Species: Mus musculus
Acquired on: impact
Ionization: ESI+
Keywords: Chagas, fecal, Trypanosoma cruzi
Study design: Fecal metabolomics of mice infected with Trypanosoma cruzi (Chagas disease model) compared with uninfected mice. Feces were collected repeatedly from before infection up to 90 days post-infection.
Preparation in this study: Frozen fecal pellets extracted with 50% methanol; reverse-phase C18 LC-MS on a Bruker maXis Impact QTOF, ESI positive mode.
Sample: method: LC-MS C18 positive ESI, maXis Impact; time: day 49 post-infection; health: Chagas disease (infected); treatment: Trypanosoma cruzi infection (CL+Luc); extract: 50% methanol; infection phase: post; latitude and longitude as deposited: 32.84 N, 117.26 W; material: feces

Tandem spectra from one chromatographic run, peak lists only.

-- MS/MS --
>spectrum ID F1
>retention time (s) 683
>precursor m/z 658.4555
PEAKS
117.095=874
402.262=721
453.801=532
467.312=597
468.306=532
475.305=553
621.419=600
655.932=772
656.190=1000
656.454=786

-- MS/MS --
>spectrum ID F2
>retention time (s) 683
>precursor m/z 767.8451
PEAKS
744.849=938
745.183=1000
745.517=557
745.851=351
746.186=126
746.521=66
764.189=91
764.526=107
764.854=52
765.199=44

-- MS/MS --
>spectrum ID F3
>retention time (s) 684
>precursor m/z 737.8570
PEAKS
117.095=889
409.270=804
438.291=958
447.294=1000
467.313=900
496.333=875
505.338=816
563.379=750
621.421=885
679.462=789

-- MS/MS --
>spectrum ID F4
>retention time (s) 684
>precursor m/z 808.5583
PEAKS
117.095=63
157.127=52
446.285=61
504.331=48
533.351=47
745.181=51
745.521=49
759.526=56
759.856=80
808.557=1000

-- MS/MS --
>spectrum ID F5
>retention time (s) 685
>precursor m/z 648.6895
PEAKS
226.955=60
424.278=69
446.279=60
511.338=60
591.395=56
645.189=69
645.430=119
646.427=86
646.934=103
648.690=1000

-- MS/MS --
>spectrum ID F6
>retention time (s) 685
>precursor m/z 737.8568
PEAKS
117.096=867
175.136=708
389.252=854
409.271=900
438.291=809
447.294=1000
467.313=914
496.331=881
505.335=793
679.464=971

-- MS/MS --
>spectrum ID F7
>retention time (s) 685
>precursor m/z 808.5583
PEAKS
117.096=48
438.288=45
467.314=45
504.332=56
679.453=49
744.849=67
745.186=69
759.859=84
760.197=52
808.559=1000

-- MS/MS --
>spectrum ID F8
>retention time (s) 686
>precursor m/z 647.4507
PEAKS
158.968=421
475.315=360
482.321=334
533.344=312
591.394=495
605.909=345
644.934=746
645.187=1000
645.434=903
645.684=466

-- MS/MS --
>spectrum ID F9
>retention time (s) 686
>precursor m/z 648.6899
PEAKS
133.090=40
175.138=45
446.288=39
453.295=42
467.314=48
482.315=42
583.389=42
646.428=94
646.938=40
648.691=1000

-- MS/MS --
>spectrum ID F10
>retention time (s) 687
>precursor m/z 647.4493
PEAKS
226.954=632
402.263=385
409.270=401
417.267=413
460.311=380
475.312=493
554.369=350
644.943=1000
645.188=563
645.439=483

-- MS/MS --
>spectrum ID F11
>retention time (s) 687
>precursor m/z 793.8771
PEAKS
424.273=54
438.289=49
453.295=56
482.317=55
511.339=68
744.848=135
745.185=172
745.516=124
745.851=54
793.881=1000

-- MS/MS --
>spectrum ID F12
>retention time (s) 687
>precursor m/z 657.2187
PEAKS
157.125=549
389.254=531
409.268=690
438.285=539
460.305=576
467.307=688
496.329=1000
541.356=566
548.357=589
641.428=527
